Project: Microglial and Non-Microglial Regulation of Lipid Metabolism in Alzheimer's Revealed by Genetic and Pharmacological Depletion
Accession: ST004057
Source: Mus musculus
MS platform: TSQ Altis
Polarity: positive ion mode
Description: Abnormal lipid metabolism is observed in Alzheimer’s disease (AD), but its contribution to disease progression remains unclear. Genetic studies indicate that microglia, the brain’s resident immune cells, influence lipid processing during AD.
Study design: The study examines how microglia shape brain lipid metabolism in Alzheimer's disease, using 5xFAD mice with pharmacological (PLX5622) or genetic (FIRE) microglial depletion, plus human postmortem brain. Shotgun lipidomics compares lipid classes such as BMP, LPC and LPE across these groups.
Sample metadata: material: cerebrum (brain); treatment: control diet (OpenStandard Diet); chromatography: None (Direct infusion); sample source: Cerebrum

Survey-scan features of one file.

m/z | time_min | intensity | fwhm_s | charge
217.0 | 0.03 | 5.4e5 | 4 | -
405.2 | 0.03 | 3.6e5 | 4 | -
291.1 | 0.03 | 2.2e5 | 4 | 1
429.2 | 0.03 | 2.0e5 | 4 | -
404.0 | 0.03 | 1.7e5 | 4 | -
385.2 | 0.03 | 1.6e5 | 5 | -
215.0 | 0.03 | 1.6e5 | 4 | 1
361.1 | 0.03 | 7.0e4 | 11 | -
150.2 | 0.03 | 2.7e4 | 7 | -
251.1 | 0.05 | 3.7e5 | 4 | -
373.1 | 0.05 | 2.7e5 | 4 | -
459.1 | 0.05 | 2.1e5 | 5 | 1
458.2 | 0.05 | 1.7e5 | 5 | -
590.4 | 0.05 | 1.1e5 | 5 | -
565.3 | 0.05 | 9.7e4 | 4 | -
336.1 | 0.05 | 9.7e4 | 4 | -
375.2 | 0.05 | 8.0e4 | 7 | -
461.2 | 0.05 | 6.8e4 | 6 | -
464.2 | 0.05 | 6.6e4 | 5 | -
561.4 | 0.05 | 5.7e4 | 5 | -
465.3 | 0.05 | 4.6e4 | 4 | -
439.1 | 0.05 | 4.5e4 | 3 | -
533.2 | 0.05 | 2.7e4 | 14 | -
568.4 | 0.05 | 2.5e4 | 8 | -
211.0 | 0.06 | 3.1e5 | 4 | -
293.2 | 0.06 | 2.2e5 | 5 | -
399.0 | 0.06 | 1.8e5 | 7 | -
226.0 | 0.06 | 1.6e5 | 4 | -
417.3 | 0.06 | 1.5e5 | 4 | -
372.1 | 0.06 | 1.2e5 | 4 | -
444.2 | 0.06 | 1.2e5 | 4 | -
315.1 | 0.06 | 8.1e4 | 5 | -
398.2 | 0.06 | 8.1e4 | 4 | -
490.2 | 0.06 | 6.9e4 | 5 | -
443.3 | 0.06 | 6.0e4 | 4 | -
456.2 | 0.06 | 5.1e4 | 4 | -
491.4 | 0.06 | 4.8e4 | 5 | -
495.2 | 0.06 | 4.5e4 | 5 | -
515.3 | 0.06 | 2.2e4 | 6 | -
541.2 | 0.08 | 3.5e5 | 3 | -
536.3 | 0.08 | 2.7e5 | 5 | -
539.1 | 0.08 | 2.7e5 | 4 | -
538.2 | 0.08 | 2.6e5 | 5 | -
306.1 | 0.08 | 1.9e5 | 4 | -
540.3 | 0.08 | 1.6e5 | 3 | -
231.1 | 0.08 | 1.5e5 | 4 | -
462.2 | 0.08 | 1.3e5 | 5 | -
277.1 | 0.08 | 1.1e5 | 5 | -
439.2 | 0.08 | 1.0e5 | 7 | -
271.1 | 0.08 | 9.5e4 | 5 | -
232.0 | 0.08 | 7.4e4 | 4 | -
269.1 | 0.08 | 6.5e4 | 5 | -
499.2 | 0.08 | 6.4e4 | 7 | -
508.3 | 0.08 | 6.1e4 | 4 | -
270.1 | 0.08 | 5.1e4 | 4 | -
476.1 | 0.08 | 4.6e4 | 5 | -
160.1 | 0.08 | 3.5e4 | 4 | -
272.1 | 0.08 | 3.4e4 | 5 | -
558.2 | 0.08 | 1.5e4 | 9 | -
321.0 | 0.09 | 1.1e6 | 4 | 1
319.1 | 0.09 | 6.1e5 | 4 | -
425.3 | 0.09 | 5.8e5 | 4 | -
426.2 | 0.09 | 3.3e5 | 4 | 1
253.1 | 0.09 | 3.1e5 | 4 | -
320.1 | 0.09 | 2.5e5 | 4 | -
325.1 | 0.09 | 1.9e5 | 4 | -
527.3 | 0.09 | 1.4e5 | 4 | -
528.2 | 0.09 | 1.4e5 | 5 | -
265.0 | 0.09 | 1.3e5 | 6 | -
585.3 | 0.09 | 1.0e5 | 5 | 1
438.1 | 0.09 | 8.9e4 | 7 | -
360.2 | 0.09 | 8.4e4 | 4 | -
468.3 | 0.09 | 5.4e4 | 5 | -
598.4 | 0.09 | 5.1e4 | 5 | -
222.1 | 0.09 | 5.1e4 | 4 | -
395.6 | 0.09 | 4.3e4 | 4 | -
424.3 | 0.09 | 4.2e4 | 5 | -
434.7 | 0.09 | 2.1e4 | 7 | -
363.2 | 0.11 | 6.4e5 | 4 | 1
327.2 | 0.11 | 5.7e5 | 4 | -
263.1 | 0.11 | 3.5e5 | 6 | 1
406.1 | 0.11 | 1.8e5 | 5 | -
447.2 | 0.11 | 1.4e5 | 5 | -
291.1 | 0.11 | 1.3e5 | 4 | 1
448.3 | 0.11 | 1.2e5 | 4 | -
362.3 | 0.11 | 1.2e5 | 4 | -
485.2 | 0.11 | 9.0e4 | 5 | -
501.2 | 0.11 | 8.9e4 | 4 | -
599.2 | 0.11 | 5.7e4 | 5 | -
568.8 | 0.11 | 5.5e4 | 5 | -
471.0 | 0.11 | 4.3e4 | 5 | -
500.3 | 0.11 | 4.1e4 | 5 | -
482.2 | 0.11 | 4.0e4 | 7 | -
525.5 | 0.11 | 3.6e4 | 5 | -
580.1 | 0.11 | 3.4e4 | 4 | -
581.2 | 0.11 | 3.3e4 | 5 | -
384.8 | 0.11 | 2.8e4 | 11 | -
557.1 | 0.11 | 2.6e4 | 6 | -
506.5 | 0.11 | 2.0e4 | 5 | -
438.5 | 0.11 | 1.7e4 | 5 | -
